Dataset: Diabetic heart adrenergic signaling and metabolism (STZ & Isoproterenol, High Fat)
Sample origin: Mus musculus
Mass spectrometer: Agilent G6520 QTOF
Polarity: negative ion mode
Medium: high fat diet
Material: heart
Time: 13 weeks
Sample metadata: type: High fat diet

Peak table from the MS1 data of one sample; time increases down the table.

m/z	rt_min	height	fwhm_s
616.448	3.78	1.5e3	31
869.514	3.78	1.3e3	22
193.114	3.78	1.1e3	15
283.092	3.78	9.7e2	11
410.130	3.78	9.6e2	16
297.248	3.78	9.6e2	9
761.551	3.80	3.9e3	21
387.193	3.80	2.9e3	14
763.534	3.80	1.9e3	16
512.311	3.80	1.3e3	12
813.513	3.80	1.0e3	5
479.157	3.80	1.0e3	42
688.519	3.80	8.3e2	10
359.108	3.80	8.2e2	13
369.223	3.81	1.9e3	16
260.057	3.81	1.0e3	9
825.523	3.81	8.8e2	19
719.435	3.81	8.3e2	8
739.508	3.83	2.4e3	31
361.291	3.83	2.1e3	14
310.136	3.83	1.8e3	30
655.452	3.83	1.2e3	10
386.219	3.83	1.0e3	5
369.279	3.83	9.9e2	6
893.540	3.83	9.1e2	14
1132.756	3.85	4.5e3	17
319.249	3.85	4.1e3	11
177.154	3.85	1.6e3	19
687.517	3.85	1.3e3	32
289.046	3.85	1.1e3	8
633.459	3.86	1.3e3	8
898.461	3.86	1.1e3	33
701.504	3.86	9.7e2	11
95.007	3.86	9.1e2	29
485.291	3.88	2.9e3	16
631.446	3.88	1.5e3	9
629.433	3.88	1.3e3	10
423.221	3.88	9.8e2	13
635.475	3.88	9.4e2	7
219.032	3.88	8.9e2	25
849.547	3.88	8.3e2	8
1136.787	3.90	2.5e3	19
762.536	3.90	1.4e3	6
1005.763	3.90	1.2e3	10
311.147	3.90	9.4e2	16
709.373	3.90	9.2e2	10
291.220	3.91	2.6e3	16
231.200	3.91	2.2e3	16
85.024	3.91	2.0e3	63
851.523	3.91	8.8e2	8
341.198	3.93	4.0e3	21
607.448	3.93	2.4e3	12
688.395	3.93	8.4e2	8
487.307	3.95	1.7e3	14
397.139	3.95	1.2e3	19
824.526	3.96	1.6e3	27
605.432	3.96	1.6e3	12
1138.796	3.96	1.4e3	17
609.461	3.96	1.3e3	12
613.492	3.96	1.1e3	10
248.961	3.96	9.2e2	13
614.503	3.96	8.0e2	7
791.511	3.98	3.4e3	123
1138.803	3.98	1.5e3	16
489.318	3.98	1.1e3	10
784.465	3.99	2.4e3	42
365.215	4.01	3.4e3	8
700.506	4.01	2.1e3	22
294.240	4.01	2.1e3	9
687.386	4.01	1.5e3	26
611.479	4.01	1.4e3	14
762.519	4.01	1.2e3	8
740.507	4.01	1.2e3	36
945.600	4.01	1.1e3	25
601.437	4.01	1.1e3	10
644.535	4.01	9.5e2	36
983.781	4.03	4.3e3	12
107.042	4.03	2.2e3	11
263.225	4.03	1.9e3	13
587.477	4.03	1.8e3	13
848.531	4.03	1.7e3	14
599.421	4.03	1.5e3	13
981.767	4.04	3.6e3	12
337.180	4.04	3.3e3	12
982.769	4.04	2.8e3	12
378.223	4.04	2.6e3	13
463.308	4.04	2.4e3	15
345.233	4.04	2.2e3	16
834.494	4.04	1.6e3	51
493.309	4.04	1.4e3	20
597.410	4.04	9.9e2	10
641.524	4.04	9.6e2	25
789.514	4.04	9.4e2	46
317.207	4.06	4.3e3	12
315.196	4.06	4.1e3	16
379.229	4.06	3.1e3	10
642.531	4.06	2.2e3	43
261.212	4.06	1.9e3	8
1068.823	4.06	1.7e3	14
443.115	4.06	1.6e3	33
764.506	4.06	1.2e3	24
686.375	4.06	9.4e2	14
1083.748	4.06	8.7e2	10
361.219	4.08	4.3e3	14
812.514	4.08	3.1e3	30
869.509	4.08	2.9e3	24
420.293	4.08	2.4e3	15
780.526	4.08	2.2e3	25
261.208	4.08	2.2e3	9
1034.745	4.08	2.0e3	15
760.467	4.08	1.4e3	14
785.468	4.08	1.3e3	42
480.284	4.08	1.2e3	7
491.291	4.08	1.2e3	15
1067.829	4.08	1.2e3	13
236.085	4.08	1.2e3	8
800.518	4.08	1.1e3	35
922.468	4.08	8.5e2	10
684.564	4.08	8.3e2	13
418.277	4.09	3.1e3	14
1065.799	4.09	1.9e3	14
806.527	4.09	1.9e3	28
161.036	4.09	1.8e3	34
811.484	4.09	9.3e2	14
1091.841	4.09	9.0e2	10
658.548	4.11	1.7e3	34
762.505	4.11	1.3e3	10
1082.742	4.11	1.2e3	20
442.120	4.11	1.2e3	39
727.521	4.11	9.4e2	7
557.435	4.13	2.7e3	10
299.243	4.13	2.3e3	10
1058.744	4.13	1.9e3	17
559.449	4.13	1.6e3	12
685.374	4.13	1.6e3	16
318.993	4.13	1.5e3	26
276.190	4.13	1.5e3	11
297.130	4.13	1.4e3	5
333.197	4.13	1.4e3	14
721.454	4.13	9.5e2	21
1036.761	4.14	3.9e3	15
363.309	4.14	3.3e3	18
237.210	4.14	1.4e3	5
1112.943	4.14	1.3e3	11
266.209	4.14	1.2e3	9
846.547	4.14	8.2e2	10
435.278	4.16	2.9e3	12
810.484	4.16	1.4e3	44
795.490	4.18	3.5e3	73
736.492	4.18	2.6e3	20
394.280	4.18	1.4e3	11
71.009	4.18	1.1e3	45
465.111	4.18	1.1e3	17
120.031	4.18	1.0e3	32
313.189	4.18	1.0e3	5
533.434	4.18	1.0e3	6
893.548	4.18	8.0e2	31
897.602	4.19	1.7e3	30
850.528	4.19	1.7e3	56
898.597	4.19	1.1e3	31
95.008	4.19	9.8e2	21
722.456	4.19	8.2e2	7
298.241	4.21	3.3e3	6
239.117	4.21	2.8e3	14
467.301	4.21	2.7e3	11
143.027	4.21	1.7e3	67
174.022	4.21	1.7e3	31
661.373	4.21	1.6e3	8
853.543	4.21	8.9e2	6
1174.183	4.23	1.8e3	10
205.184	4.23	1.3e3	7
877.540	4.23	9.9e2	25
271.100	4.24	3.3e3	12
347.243	4.24	2.6e3	15
248.964	4.24	8.2e2	20
345.228	4.26	4.3e3	17
89.019	4.26	4.0e3	36
599.210	4.26	2.8e3	57
195.129	4.26	1.3e3	11
555.252	4.28	4.4e3	15
557.269	4.28	2.2e3	15
609.351	4.28	1.4e3	27
359.104	4.28	9.8e2	13
367.220	4.28	8.1e2	5
218.024	4.29	1.5e3	50
176.030	4.29	1.4e3	22
317.199	4.29	1.1e3	17
313.286	4.29	1.0e3	20
573.380	4.29	9.1e2	18
165.017	4.29	8.6e2	7
535.284	4.31	2.8e3	16
407.141	4.31	1.5e3	26
101.018	4.31	1.5e3	42
346.230	4.31	1.1e3	10
822.514	4.31	9.6e2	14
442.115	4.31	9.0e2	14
601.209	4.31	8.6e2	30
271.216	4.33	4.1e3	14
351.311	4.33	3.5e3	23
156.055	4.33	2.9e3	26
247.158	4.33	1.8e3	14
369.104	4.33	1.4e3	62
533.267	4.34	1.8e3	17
876.535	4.34	1.7e3	32
556.259	4.34	1.5e3	16
677.515	4.34	8.3e2	37
323.245	4.36	2.3e3	11
1037.040	4.36	1.9e3	45
172.948	4.36	1.5e3	25
235.159	4.36	1.2e3	19
154.938	4.36	1.1e3	25
1148.164	4.36	1.1e3	10
326.298	4.36	1.0e3	7
531.253	4.38	3.7e3	18
406.142	4.38	3.6e3	51
368.095	4.38	2.3e3	23
211.069	4.38	2.2e3	244
479.156	4.38	1.1e3	80
439.269	4.38	9.9e2	11
778.524	4.38	9.2e2	6
743.514	4.38	8.6e2	15
198.065	4.39	2.3e3	34
719.441	4.39	1.2e3	89
352.317	4.39	1.1e3	13
794.528	4.39	1.1e3	11
141.008	4.39	8.5e2	28
325.295	4.41	3.6e3	27
366.094	4.41	3.2e3	56
224.053	4.41	1.1e3	17
235.156	4.41	1.0e3	11
359.206	4.41	8.8e2	24
321.228	4.43	3.2e3	15
176.034	4.43	1.4e3	33
294.201	4.43	1.0e3	19
761.549	4.43	8.3e2	16
93.028	4.46	1.8e3	59
238.176	4.46	1.6e3	11
409.290	4.48	1.8e3	16
557.340	4.48	1.1e3	9
229.133	4.48	8.4e2	12
285.089	4.49	3.1e3	58
168.011	4.49	1.5e3	41
245.967	4.49	9.2e2	57
326.297	4.49	8.8e2	15
679.523	4.49	8.3e2	29
465.135	4.51	1.3e3	7
157.112	4.51	8.2e2	8
203.986	4.53	1.2e3	11
922.605	4.54	3.3e3	36
299.188	4.54	2.1e3	10
570.445	4.54	1.3e3	52
902.462	4.54	8.6e2	48
211.159	4.56	3.1e3	20
124.000	4.56	1.8e3	38
359.099	4.56	9.3e2	8
269.114	4.58	4.1e3	24
821.502	4.58	1.8e3	53
899.465	4.58	1.6e3	65
89.034	4.59	2.5e3	6
900.462	4.59	2.3e3	69
299.243	4.61	3.7e3	19
1089.641	4.61	1.0e3	52
221.143	4.62	3.1e3	36
271.097	4.62	1.5e3	4
301.206	4.64	1.2e3	9
680.588	4.64	1.0e3	41
379.077	4.66	1.6e3	13
244.186	4.66	1.3e3	18
365.216	4.66	1.1e3	16
529.307	4.67	8.3e2	19
190.008	4.69	4.1e3	87
898.461	4.69	2.8e3	64
407.141	4.69	1.2e3	13
993.550	4.71	2.8e3	54
343.109	4.71	1.1e3	20
365.221	4.72	1.5e3	22
145.992	4.74	2.6e3	77
198.148	4.74	2.1e3	15
271.092	4.76	1.6e3	5
901.466	4.76	1.3e3	61
366.330	4.77	2.9e3	24
594.489	4.77	8.0e2	35
170.002	4.79	1.4e3	71
195.128	4.81	2.4e3	20
995.551	4.81	1.5e3	62
465.139	4.82	1.0e3	10
147.037	4.84	2.9e3	22
534.469	4.86	1.1e3	42
208.061	4.86	1.1e3	10
359.101	4.86	9.1e2	6
221.064	4.87	8.2e2	13
288.069	4.89	1.3e3	28
436.148	4.91	3.3e3	52
241.080	4.91	1.7e3	69
994.553	4.91	1.6e3	50
940.562	4.91	1.2e3	28
746.465	4.92	1.3e3	76
343.056	4.92	1.1e3	27
204.074	4.94	1.8e3	25
837.518	4.94	1.5e3	139
452.120	4.94	1.0e3	60
203.984	4.94	9.9e2	75
89.037	4.96	2.8e3	60
185.144	4.96	2.7e3	16
309.163	4.96	1.3e3	17
806.519	4.96	8.9e2	14
236.093	4.97	2.0e3	17
220.134	4.97	1.6e3	14
752.520	4.97	9.2e2	40
271.214	4.99	2.5e3	33
251.187	4.99	1.1e3	21
465.134	4.99	9.0e2	7
237.136	5.01	1.6e3	10
961.607	5.02	3.8e3	60
311.208	5.02	1.5e3	25
269.124	5.02	1.3e3	13
269.210	5.02	1.1e3	13
343.106	5.02	8.9e2	5
761.466	5.02	8.7e2	10
806.200	5.02	8.2e2	10
341.061	5.04	3.0e3	49
318.048	5.04	9.5e2	18
834.502	5.04	8.9e2	46
473.163	5.06	2.6e3	52
745.464	5.06	2.3e3	51
265.091	5.06	8.3e2	12
282.071	5.07	3.9e3	33
1088.638	5.07	1.3e3	55
301.076	5.07	9.0e2	20
962.610	5.09	2.6e3	63
147.988	5.09	1.1e3	68
125.010	5.11	2.0e3	41
501.277	5.11	1.3e3	22
97.022	5.12	1.7e3	58
365.218	5.12	1.5e3	32
113.045	5.14	9.7e2	54
168.008	5.16	1.3e3	15
893.552	5.16	9.6e2	67
189.013	5.16	9.2e2	49
187.123	5.17	3.7e3	11
212.057	5.17	1.9e3	56
850.532	5.17	1.4e3	7
343.090	5.21	1.3e3	9
188.128	5.21	9.4e2	20
836.515	5.22	2.9e3	130
769.479	5.22	2.9e3	33
1051.030	5.24	1.7e3	67
185.110	5.24	1.2e3	10
183.130	5.24	1.1e3	17
474.172	5.26	1.1e3	38
357.031	5.26	9.4e2	29
287.146	5.26	8.7e2	29
832.599	5.27	1.6e3	40
221.060	5.27	1.1e3	28
169.113	5.29	2.1e3	26
657.550	5.29	9.7e2	72
150.032	5.29	9.6e2	39
180.049	5.29	8.5e2	28
806.516	5.30	8.3e2	18
285.092	5.32	2.0e3	14
300.076	5.32	9.7e2	67
265.096	5.32	9.3e2	18
743.469	5.32	8.4e2	26
775.515	5.32	8.3e2	13
760.464	5.34	1.9e3	97
271.091	5.34	1.1e3	15
380.073	5.34	9.5e2	36
442.123	5.34	8.0e2	8
212.055	5.35	1.5e3	30
939.603	5.35	1.4e3	21
436.141	5.37	2.4e3	23
737.505	5.37	1.6e3	49
443.112	5.37	1.4e3	36
833.603	5.37	1.0e3	39
343.102	5.39	1.0e3	15
185.107	5.39	8.6e2	8
211.120	5.40	1.4e3	24
211.992	5.40	9.0e2	10
359.101	5.40	8.3e2	23
841.937	5.42	2.2e3	228
781.523	5.42	8.4e2	30
919.596	5.44	3.1e3	43
797.503	5.44	1.4e3	45
315.238	5.44	1.0e3	25
620.573	5.45	1.1e3	66
842.928	5.45	8.5e2	16
149.038	5.47	9.9e2	23
938.607	5.49	4.2e3	54
1072.600	5.49	4.0e3	27
821.592	5.49	9.3e2	40
920.600	5.50	1.8e3	38
501.223	5.50	1.2e3	31
573.144	5.50	1.1e3	15
763.524	5.50	9.2e2	11
913.599	5.52	3.8e3	48
474.169	5.52	1.1e3	28
752.525	5.52	1.1e3	9
349.110	5.52	9.3e2	21
241.182	5.52	8.9e2	9
751.502	5.54	1.4e3	7
